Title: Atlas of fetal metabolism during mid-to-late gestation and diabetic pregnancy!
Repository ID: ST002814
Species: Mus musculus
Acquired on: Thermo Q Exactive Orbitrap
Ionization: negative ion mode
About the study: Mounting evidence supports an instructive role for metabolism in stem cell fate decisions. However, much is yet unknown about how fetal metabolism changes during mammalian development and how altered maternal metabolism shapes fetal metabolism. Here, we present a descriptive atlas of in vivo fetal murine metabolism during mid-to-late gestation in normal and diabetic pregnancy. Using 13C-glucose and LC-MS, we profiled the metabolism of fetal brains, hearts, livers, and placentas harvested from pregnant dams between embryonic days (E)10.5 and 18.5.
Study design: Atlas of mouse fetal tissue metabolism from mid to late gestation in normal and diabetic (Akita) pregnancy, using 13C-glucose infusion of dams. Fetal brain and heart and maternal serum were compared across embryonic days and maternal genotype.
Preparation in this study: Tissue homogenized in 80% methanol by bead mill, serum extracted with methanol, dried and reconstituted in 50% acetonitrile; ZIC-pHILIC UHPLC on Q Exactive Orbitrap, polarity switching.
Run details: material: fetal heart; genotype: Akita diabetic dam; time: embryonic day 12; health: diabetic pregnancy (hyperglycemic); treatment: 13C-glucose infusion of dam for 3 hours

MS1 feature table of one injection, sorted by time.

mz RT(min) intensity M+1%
633.1345 8.84 2.3e4 -
340.9578 8.84 2.2e4 -
655.1168 8.84 2.2e4 -
246.0241 8.84 2.1e4 -
196.0233 8.84 1.9e4 -
380.9883 8.84 1.9e4 -
199.0539 8.84 1.9e4 -
324.9807 8.84 1.5e4 -
249.0139 8.84 1.4e4 -
239.9666 8.84 1.3e4 -
629.0109 8.84 1.3e4 -
138.0179 8.90 1.5e5 -
194.9953 8.90 1.2e5 -
201.9846 8.90 1.2e5 -
180.0028 8.90 9.7e4 -
274.1396 8.90 8.3e4 -
346.9748 8.90 4.5e4 -
246.0718 8.90 4.0e4 -
370.0293 8.90 3.9e4 -
514.0980 8.90 3.9e4 -
329.0536 8.90 3.9e4 -
463.0612 8.90 3.8e4 -
140.0147 8.90 3.2e4 -
210.9852 8.90 3.0e4 -
235.9604 8.90 3.0e4 -
373.0795 8.90 2.7e4 -
177.9659 8.90 2.5e4 -
487.9938 8.90 2.5e4 -
317.0613 8.90 2.3e4 -
234.0274 8.90 2.2e4 -
224.0186 8.90 1.9e4 -
217.9589 8.90 1.6e4 -
205.0337 8.90 1.6e4 -
219.9831 8.90 1.3e4 -
130.0403 8.90 1.2e4 -
322.0428 8.95 1.9e5 13
267.9568 8.95 3.5e4 -
167.0003 8.95 3.4e4 -
260.1235 8.95 2.9e4 -
408.1064 8.95 2.2e4 -
281.9512 8.95 2.0e4 -
308.0814 8.95 1.2e4 -
320.0735 9.01 2.0e5 -
400.0394 9.01 9.5e4 22
281.9351 9.01 4.0e4 -
334.1239 9.01 3.3e4 -
361.0056 9.01 3.2e4 -
336.0693 9.01 2.9e4 -
349.1597 9.01 2.2e4 -
403.0494 9.01 2.0e4 -
483.0737 9.01 1.8e4 -
342.0552 9.06 1.2e5 -
237.9871 9.06 1.0e5 -
259.9693 9.06 5.9e4 -
422.0215 9.06 5.6e4 -
283.0283 9.06 5.2e4 -
134.0098 9.06 5.1e4 -
133.9966 9.06 4.9e4 -
364.0373 9.06 4.2e4 -
364.0646 9.06 3.5e4 -
182.9758 9.06 3.4e4 -
400.9874 9.06 3.1e4 -
261.0366 9.06 2.6e4 -
134.9999 9.06 2.6e4 -
406.0597 9.06 2.5e4 -
190.9709 9.06 2.4e4 -
228.0475 9.06 2.2e4 -
367.1032 9.06 2.1e4 -
409.0975 9.06 2.1e4 -
182.0644 9.06 1.8e4 -
336.9981 9.06 1.8e4 -
302.0630 9.06 1.5e4 -
145.1217 9.06 1.5e4 -
184.9935 9.06 1.4e4 -
245.1016 9.06 1.3e4 -
133.0068 9.12 2.0e5 9
140.9157 9.12 1.6e5 -
201.0365 9.12 9.9e4 -
359.1178 9.12 7.7e4 -
122.9052 9.12 7.0e4 -
132.9707 9.12 6.9e4 -
467.0320 9.12 5.8e4 -
183.0283 9.12 5.5e4 -
133.0207 9.12 5.0e4 -
133.0055 9.12 4.8e4 -
560.1370 9.12 4.3e4 -
184.9510 9.12 4.2e4 -
321.0615 9.12 4.1e4 -
235.0122 9.12 3.8e4 -
241.0292 9.12 3.8e4 -
296.0138 9.12 3.7e4 -
133.0004 9.12 3.5e4 -
185.0745 9.12 3.5e4 -
72.0155 9.12 3.2e4 -
132.9728 9.12 3.1e4 -
222.0605 9.12 2.8e4 -
219.0472 9.12 2.7e4 -
245.0266 9.12 2.6e4 -
629.1316 9.12 2.3e4 -
285.0187 9.12 2.0e4 -
235.9901 9.12 1.9e4 -
71.0122 9.17 1.4e5 -
118.0120 9.17 9.9e4 -
263.0352 9.17 9.2e4 -
236.9866 9.17 8.1e4 -
154.9943 9.17 7.7e4 -
182.9951 9.17 7.1e4 -
264.0382 9.17 6.8e4 -
277.0319 9.17 5.2e4 -
299.0134 9.17 4.8e4 -
155.9977 9.17 3.2e4 -
72.9914 9.17 3.1e4 -
194.9872 9.17 3.0e4 -
192.0497 9.17 2.5e4 -
314.9637 9.17 2.2e4 -
176.0424 9.17 2.1e4 -
212.9531 9.17 1.5e4 -
221.1808 9.17 1.5e4 -
125.0226 9.17 1.5e4 -
185.1168 9.17 1.4e4 -
133.0313 9.23 1.2e5 -
182.9862 9.23 7.4e4 -
133.0270 9.23 7.0e4 -
133.9986 9.23 6.8e4 -
133.0193 9.23 6.5e4 -
132.9923 9.23 6.2e4 -
198.0029 9.23 5.7e4 -
134.0346 9.23 4.5e4 -
135.0361 9.23 2.8e4 -
393.0418 9.23 2.8e4 -
252.9719 9.23 2.8e4 -
519.0494 9.23 2.5e4 -
205.0240 9.23 2.2e4 -
238.9930 9.23 2.0e4 -
211.0322 9.23 1.9e4 -
129.9985 9.23 1.8e4 -
358.0010 9.23 1.8e4 -
114.9884 9.23 1.7e4 -
359.0042 9.23 1.7e4 -
138.9785 9.23 1.6e4 -
229.0703 9.23 1.5e4 -
183.1009 9.23 1.4e4 -
282.0062 9.23 1.2e4 -
293.0451 9.28 1.6e5 -
132.9969 9.28 1.3e5 -
168.9891 9.28 1.1e5 -
294.0482 9.28 6.2e4 -
200.9848 9.28 6.2e4 -
146.0077 9.28 4.5e4 -
171.9989 9.28 3.7e4 -
387.0079 9.28 3.5e4 -
165.0101 9.28 3.5e4 -
296.0548 9.28 3.4e4 -
295.0517 9.28 3.2e4 -
311.0134 9.28 2.3e4 -
82.0044 9.28 2.0e4 -
408.9896 9.28 1.6e4 -
162.0179 9.28 1.5e4 -
182.9345 9.34 1.1e5 -
406.0906 9.34 3.1e4 -
535.0342 9.34 3.0e4 -
414.0957 9.34 2.0e4 -
480.9798 9.34 1.9e4 -
143.0108 9.34 1.2e4 -
258.9765 9.39 1.0e5 -
289.1141 9.39 8.3e4 -
135.0104 9.39 6.0e4 -
128.9836 9.39 4.6e4 -
290.1175 9.39 3.4e4 -
377.0109 9.39 3.1e4 -
497.0525 9.39 3.1e4 -
206.9794 9.39 2.5e4 -
321.0485 9.39 1.4e4 -
370.0141 9.39 1.3e4 -
320.0453 9.39 1.3e4 -
252.0380 9.39 9.7e3 -
570.0612 9.45 1.5e5 -
415.0347 9.45 1.2e5 19
587.0269 9.45 1.0e5 44
282.0189 9.45 8.3e4 43
423.0204 9.45 5.8e4 -
326.9716 9.45 5.5e4 -
157.0100 9.45 4.9e4 -
593.0474 9.45 4.0e4 -
348.9535 9.45 3.2e4 -
685.0039 9.45 2.6e4 -
437.0161 9.45 2.5e4 -
190.9501 9.45 2.5e4 -
304.9900 9.45 2.4e4 -
310.9868 9.45 2.3e4 -
335.9989 9.45 2.3e4 -
440.0821 9.45 2.0e4 -
268.9879 9.45 1.5e4 -
136.9479 9.45 1.5e4 -
198.9161 9.45 1.4e4 -
379.0167 9.45 1.3e4 -
290.9697 9.45 1.2e4 -
346.9459 9.45 1.2e4 -
152.9845 9.50 1.9e5 -
425.0786 9.50 7.2e4 -
307.1497 9.50 3.5e4 -
590.0373 9.50 3.5e4 50
135.0324 9.50 3.4e4 -
285.0291 9.50 3.0e4 -
391.0246 9.50 2.9e4 -
250.9772 9.50 2.8e4 -
283.5240 9.50 2.5e4 -
182.9430 9.50 2.5e4 -
283.0221 9.50 2.4e4 -
418.1007 9.50 2.2e4 -
335.1556 9.50 2.2e4 -
313.1698 9.50 2.0e4 -
183.9998 9.50 1.9e4 -
706.9854 9.50 1.3e4 -
184.9350 9.50 1.2e4 -
244.9694 9.50 9.7e3 -
152.0005 9.56 2.0e5 -
139.0132 9.56 1.6e5 -
183.0027 9.56 1.1e5 -
536.0658 9.56 1.1e5 -
116.9268 9.56 7.7e4 -
194.9448 9.56 6.3e4 -
217.9724 9.56 5.3e4 -
194.9044 9.56 4.3e4 -
143.9138 9.56 3.8e4 -
176.0183 9.56 3.7e4 -
197.0187 9.56 3.0e4 -
104.0336 9.56 2.0e4 -
95.0234 9.56 1.7e4 -
126.0015 9.56 1.6e4 -
319.0418 9.61 7.8e4 -
178.9017 9.61 6.5e4 -
189.0390 9.61 3.7e4 -
135.0230 9.61 3.7e4 -
384.0306 9.61 2.3e4 -
181.0242 9.61 2.1e4 -
144.0649 9.61 1.4e4 -
388.9638 9.61 1.3e4 -
100.0388 9.61 1.2e4 -
187.0595 9.61 1.1e4 -
175.0344 9.67 1.4e5 -
402.9928 9.67 1.4e5 15
467.0420 9.67 1.1e5 28
176.0378 9.67 7.1e4 -
177.0414 9.67 3.8e4 -
176.9343 9.67 3.4e4 -
456.0193 9.67 3.3e4 -
473.0618 9.67 2.7e4 -
164.9844 9.67 2.6e4 -
489.0238 9.67 2.4e4 -
313.0334 9.67 2.4e4 -
231.0859 9.67 2.2e4 -
178.0446 9.67 1.4e4 -
424.9751 9.67 9.8e3 -
198.9868 9.73 2.0e5 10
519.0492 9.73 1.5e5 41
160.9604 9.73 1.4e5 -
527.9523 9.73 1.1e5 28
317.0973 9.73 9.1e4 -
525.0693 9.73 8.5e4 -
281.0030 9.73 8.0e4 27
522.0592 9.73 6.9e4 -
363.0178 9.73 6.2e4 -
154.9968 9.73 6.0e4 -
521.0559 9.73 5.9e4 -
212.9530 9.73 5.9e4 -
162.9671 9.73 5.3e4 -
336.9982 9.73 4.6e4 -
360.0077 9.73 4.5e4 -
470.1077 9.73 4.4e4 29
541.0318 9.73 4.1e4 -
287.0231 9.73 2.3e4 -
393.1069 9.73 2.3e4 -
416.9640 9.73 2.0e4 -
220.9693 9.73 1.9e4 -
135.0388 9.73 1.7e4 -
200.0019 9.73 1.5e4 -
476.9558 9.73 1.5e4 -
511.0038 9.73 1.4e4 -
361.1488 9.73 1.3e4 -
603.9624 9.73 1.0e4 -
185.0438 9.73 1.0e4 -
296.0067 9.78 9.9e4 9
378.9794 9.78 8.3e4 25
220.9818 9.78 6.5e4 26
263.4742 9.78 6.4e4 24
742.0655 9.78 4.2e4 -
155.0080 9.78 3.7e4 -
236.9469 9.78 2.8e4 -
384.9995 9.78 2.8e4 -
138.9784 9.78 2.5e4 -
381.9895 9.78 2.0e4 -
400.9612 9.78 2.0e4 -
224.9952 9.78 1.9e4 -
492.0901 9.78 1.4e4 -
543.9324 9.78 1.4e4 -
476.1277 9.78 1.2e4 -
346.0543 9.78 1.2e4 -
229.0703 9.78 1.2e4 -
135.0645 9.78 1.1e4 -
141.0176 9.78 1.0e4 -
208.0235 9.84 7.0e4 -
349.0525 9.84 4.8e4 -
274.1397 9.84 4.6e4 -
182.9794 9.84 4.5e4 -
184.9859 9.84 4.2e4 -
225.0138 9.84 3.1e4 -
527.9698 9.84 2.6e4 -
235.0233 9.84 2.5e4 -
136.0135 9.84 2.3e4 -
179.0084 9.84 2.3e4 -
302.1457 9.84 1.9e4 -
549.9356 9.84 1.8e4 -
254.9118 9.84 1.7e4 -
165.0288 9.84 1.6e4 -
164.0336 9.84 1.6e4 -
252.9230 9.84 1.4e4 -
241.0582 9.90 1.4e5 -
223.0232 9.90 1.0e5 -
118.9969 9.90 6.8e4 -
174.9454 9.90 5.5e4 -
216.9270 9.90 4.3e4 -
182.9973 9.90 4.3e4 -
215.0547 9.90 3.3e4 -
149.0074 9.90 2.7e4 -
238.9090 9.90 2.0e4 -
220.8982 9.90 1.5e4 -
173.0438 9.90 1.4e4 -
184.9940 9.90 1.4e4 -
258.8904 9.90 1.3e4 -
330.0378 9.90 1.2e4 -
625.9440 9.90 1.1e4 -
179.0334 9.90 1.0e4 -
285.0715 9.95 1.1e5 -
172.9564 9.95 1.0e5 -
118.9498 9.95 8.7e4 -
308.0560 9.95 8.1e4 -
158.9423 9.95 8.0e4 -
401.0583 9.95 6.5e4 -
325.0638 9.95 5.2e4 -
224.9143 9.95 5.2e4 -
182.8958 9.95 4.5e4 -
286.0119 9.95 4.1e4 -
151.0380 9.95 3.0e4 -
152.9253 9.95 3.0e4 -
224.0186 9.95 2.9e4 -
154.9733 9.95 2.9e4 -
235.9522 9.95 2.5e4 -
106.9420 9.95 2.4e4 -
290.0279 9.95 2.4e4 -
307.9937 9.95 2.1e4 -
272.0176 9.95 2.0e4 -
312.0089 9.95 2.0e4 -
196.9272 9.95 1.8e4 -
139.0053 9.95 1.8e4 -
260.8910 9.95 1.7e4 -
167.9425 9.95 1.3e4 -
240.1422 9.95 9.7e3 -
288.0824 10.02 1.3e5 13
182.0080 10.02 9.4e4 -
188.9377 10.02 8.1e4 -
326.9792 10.02 5.2e4 -
228.9306 10.02 3.9e4 -
222.9136 10.02 3.8e4 -
204.9118 10.02 3.1e4 -
192.9180 10.02 3.1e4 -
222.9983 10.02 2.6e4 -
402.0088 10.02 2.4e4 -
173.0802 10.02 1.6e4 -
263.0405 10.02 1.5e4 -
142.9792 10.02 1.5e4 -
176.9407 10.02 1.5e4 -
184.8924 10.02 1.4e4 -
99.0068 10.02 1.3e4 -
338.0647 10.07 1.5e5 11
217.0703 10.07 5.4e4 -
211.9950 10.07 3.7e4 -
168.9795 10.07 3.6e4 -
205.0130 10.07 1.7e4 -
201.0753 10.07 1.2e4 -
173.1168 10.07 1.1e4 -
187.0232 10.07 1.0e4 -
166.0766 10.07 9.4e3 -
655.1061 10.13 1.8e5 21
271.0560 10.13 1.8e5 -
236.0221 10.13 1.5e5 -
677.0879 10.13 4.6e4 -
753.0801 10.13 4.2e4 -
313.0026 10.13 4.1e4 -
671.0752 10.13 3.3e4 -
251.0549 10.13 3.1e4 -
311.0481 10.13 2.7e4 -
844.2103 10.13 2.6e4 -
144.0285 10.13 2.2e4 -
103.9185 10.13 1.7e4 -
187.0958 10.13 1.2e4 -
111.0435 10.13 1.1e4 -
141.0540 10.13 1.1e4 -
169.1216 10.13 9.9e3 -
148.0598 10.13 8.7e3 -
